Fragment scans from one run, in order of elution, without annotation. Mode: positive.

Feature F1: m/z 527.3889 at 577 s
124.113,154 159.117,156 202.104,131 215.138,129 281.169,154 300.191,129 471.418,149 482.143,131 525.364,147 527.391,1000

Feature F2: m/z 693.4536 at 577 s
211.093,84 437.211,108 483.355,74 505.344,211 506.352,85 552.508,105 690.632,90 691.453,72 691.513,117 693.455,1000

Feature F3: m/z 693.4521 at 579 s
184.071,207 211.100,146 277.214,100 437.212,193 463.400,100 505.352,142 551.496,199 691.513,239 691.615,133 693.450,1000

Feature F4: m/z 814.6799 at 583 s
183.990,46 184.073,1000 185.074,45 197.077,57 264.267,175 616.601,233 618.602,64 620.629,52 634.605,59 635.616,90

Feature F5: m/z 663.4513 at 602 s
264.266,588 282.277,216 496.268,149 551.330,349 552.327,360 553.337,253 607.389,1000 608.393,325 609.401,191 663.445,510

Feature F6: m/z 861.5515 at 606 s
415.173,743 416.184,347 471.235,503 527.297,1000 528.301,396 581.235,281 619.288,235 637.304,225 675.354,211 676.360,213

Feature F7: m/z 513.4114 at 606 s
133.084,110 161.131,117 228.240,105 256.269,199 257.264,238 269.246,101 283.264,237 312.297,110 401.227,121 513.416,1000

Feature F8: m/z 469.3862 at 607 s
105.035,85 123.112,89 136.073,88 137.136,98 163.114,94 193.118,101 200.134,110 287.112,79 425.325,83 469.387,1000

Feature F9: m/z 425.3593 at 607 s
112.019,171 149.126,100 179.007,157 193.085,100 330.225,121 369.402,128 378.385,116 384.009,121 397.241,131 425.361,1000

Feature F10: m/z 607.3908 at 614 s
97.061,194 99.079,166 155.008,186 383.139,247 495.264,1000 496.271,524 551.328,481 553.330,262 604.422,260 605.399,189

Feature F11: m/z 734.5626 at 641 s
97.102,113 115.078,108 157.123,124 184.071,1000 184.117,117 195.206,108 309.273,108 333.132,111 449.288,114 731.406,178

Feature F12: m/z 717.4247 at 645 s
264.267,247 481.246,412 497.283,451 518.495,232 575.505,290 669.408,1000 670.413,510 702.393,662 703.410,591 717.414,442

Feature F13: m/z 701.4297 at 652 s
87.050,67 115.082,64 184.072,530 203.166,63 264.266,229 265.271,82 282.275,78 563.503,197 605.542,74 701.433,1000

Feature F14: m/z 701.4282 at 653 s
173.089,59 184.071,387 264.181,59 264.268,116 322.215,64 502.494,66 521.521,83 563.505,108 698.950,72 701.428,1000

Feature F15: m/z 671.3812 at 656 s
168.046,234 252.273,171 255.116,228 311.288,177 313.177,439 347.703,197 553.383,182 667.365,191 669.493,174 671.384,1000

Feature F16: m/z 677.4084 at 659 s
140.897,186 294.307,180 329.160,214 524.604,186 549.302,180 551.316,168 607.359,171 663.504,168 675.504,183 677.410,1000

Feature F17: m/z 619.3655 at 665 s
264.273,185 413.970,173 415.976,156 455.991,195 477.990,350 526.979,163 540.004,1000 541.006,222 558.027,296 619.374,424

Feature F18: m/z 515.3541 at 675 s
181.955,153 201.111,160 276.246,160 283.267,136 318.834,121 322.187,127 377.207,143 411.276,125 471.333,119 515.353,1000

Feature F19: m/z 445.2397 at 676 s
87.042,106 199.168,134 205.058,152 241.100,134 325.145,138 331.271,106 399.236,200 400.240,186 443.306,144 445.238,1000

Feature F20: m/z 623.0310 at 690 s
393.980,578 415.966,540 439.204,604 477.995,861 495.266,777 540.003,1000 558.021,498 619.370,557 620.367,511 623.032,891

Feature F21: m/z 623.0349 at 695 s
175.137,299 264.263,602 393.973,570 415.981,391 475.998,391 477.992,610 540.009,1000 558.013,426 620.367,554 623.034,837

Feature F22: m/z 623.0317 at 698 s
183.072,172 215.153,114 238.182,109 292.176,114 540.012,157 619.371,365 620.368,254 620.855,109 621.379,146 623.029,1000

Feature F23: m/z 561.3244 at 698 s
123.037,114 204.033,109 282.274,191 381.220,118 436.532,111 458.273,116 523.425,103 559.385,563 559.515,285 561.321,1000

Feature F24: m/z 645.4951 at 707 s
87.046,115 177.109,108 218.917,111 231.263,147 334.077,106 369.272,122 576.491,238 577.493,151 608.419,1000 643.467,117

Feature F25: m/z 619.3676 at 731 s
133.937,317 264.267,312 393.976,404 473.731,303 475.998,303 477.986,486 540.009,726 558.010,567 617.394,312 619.362,1000

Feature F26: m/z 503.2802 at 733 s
148.935,172 173.130,142 184.166,142 265.074,150 283.820,172 371.165,156 399.237,208 457.273,264 472.749,161 503.285,1000

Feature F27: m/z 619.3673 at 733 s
173.075,200 269.939,197 282.081,194 393.976,264 413.977,242 477.990,509 540.003,906 573.348,200 584.133,227 619.366,1000

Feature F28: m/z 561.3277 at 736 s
161.208,170 310.310,209 327.238,146 356.868,151 357.138,136 373.026,143 398.177,172 559.383,1000 559.513,211 561.324,930

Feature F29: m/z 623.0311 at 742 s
175.028,253 455.988,348 477.984,282 540.013,575 541.021,234 558.017,278 602.015,271 620.368,506 621.378,330 623.027,1000

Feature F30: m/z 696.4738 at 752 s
233.174,132 311.293,124 330.178,124 341.197,134 398.998,111 560.500,1000 561.500,633 561.628,120 693.438,142 694.640,118

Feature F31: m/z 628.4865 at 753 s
265.194,86 286.004,87 560.498,1000 561.505,621 561.592,133 562.511,242 576.500,76 625.512,82 626.584,77 626.959,116

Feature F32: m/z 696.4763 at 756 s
81.067,116 158.965,137 197.111,118 203.127,127 226.950,127 418.708,137 515.943,118 560.502,1000 561.496,623 562.508,263

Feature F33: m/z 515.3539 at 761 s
102.089,170 115.016,187 133.936,178 256.261,204 258.272,167 283.300,195 341.283,190 381.798,187 513.514,235 515.353,1000

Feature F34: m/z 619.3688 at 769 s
168.006,272 393.974,355 415.965,232 460.026,235 537.390,380 537.399,228 540.013,812 541.004,243 558.022,297 619.365,1000

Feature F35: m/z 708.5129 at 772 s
495.271,214 496.282,210 551.327,1000 552.321,336 607.391,782 608.392,307 609.404,243 663.452,674 664.457,334 708.516,178

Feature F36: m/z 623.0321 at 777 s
130.981,278 211.206,321 331.940,292 413.980,278 477.979,335 539.996,656 619.368,517 620.369,608 621.349,445 623.031,1000

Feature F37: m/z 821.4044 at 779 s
123.094,96 156.139,89 158.098,85 158.122,90 158.981,113 159.100,90 184.070,147 685.433,1000 686.433,389 687.443,203

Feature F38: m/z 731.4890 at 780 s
591.529,28 685.428,63 686.435,1000 687.437,817 687.521,59 688.440,190

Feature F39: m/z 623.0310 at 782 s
264.264,252 265.271,249 282.275,175 329.947,172 477.976,179 540.008,333 558.009,515 619.360,233 621.365,170 623.034,1000

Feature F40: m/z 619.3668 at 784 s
87.048,196 158.970,204 264.264,286 289.942,258 413.001,229 477.985,374 490.179,183 540.002,420 573.362,232 619.365,1000

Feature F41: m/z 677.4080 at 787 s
439.202,109 440.199,58 495.265,602 496.269,129 551.327,1000 552.331,203 607.391,967 608.391,180 663.453,671 664.458,124

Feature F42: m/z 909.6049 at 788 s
124.086,385 206.137,46 208.001,49 242.279,282 243.287,50 247.165,1000 247.218,66 248.166,120 523.120,47 685.438,55

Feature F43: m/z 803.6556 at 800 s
90.973,112 140.068,108 184.072,1000 185.076,108 340.873,125 490.183,135 521.263,233 625.541,114 661.612,147 662.620,120

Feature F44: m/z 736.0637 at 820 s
389.878,78 390.082,73 397.030,75 402.022,76 480.879,83 622.022,82 644.009,1000 644.096,80 645.017,267 645.764,74

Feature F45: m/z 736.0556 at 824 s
285.191,118 557.856,132 571.826,120 580.951,122 589.859,124 597.789,118 622.019,120 644.013,1000 645.019,309 646.064,136

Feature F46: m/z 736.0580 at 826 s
116.040,161 324.231,151 331.882,161 377.006,159 409.892,141 534.223,151 565.456,156 644.007,1000 645.019,338 650.724,156

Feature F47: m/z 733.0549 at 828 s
189.150,102 223.054,72 368.883,82 377.014,93 453.372,72 519.825,97 585.787,79 622.012,114 644.010,1000 645.018,146

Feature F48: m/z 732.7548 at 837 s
367.429,84 377.005,116 437.879,91 496.781,82 520.754,97 602.474,108 622.032,123 644.010,1000 645.009,101 647.953,92

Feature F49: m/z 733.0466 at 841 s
115.034,127 261.751,103 368.005,105 376.867,100 377.012,95 403.227,88 494.917,88 644.010,1000 645.008,128 697.862,117

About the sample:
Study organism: Homo sapiens
Acquired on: maXis
Study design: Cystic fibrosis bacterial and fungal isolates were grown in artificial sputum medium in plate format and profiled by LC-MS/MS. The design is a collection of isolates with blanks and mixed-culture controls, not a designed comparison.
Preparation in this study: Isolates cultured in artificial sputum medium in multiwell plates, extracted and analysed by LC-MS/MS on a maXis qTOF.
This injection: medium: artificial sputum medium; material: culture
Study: CF Strains ASM Media
Accession: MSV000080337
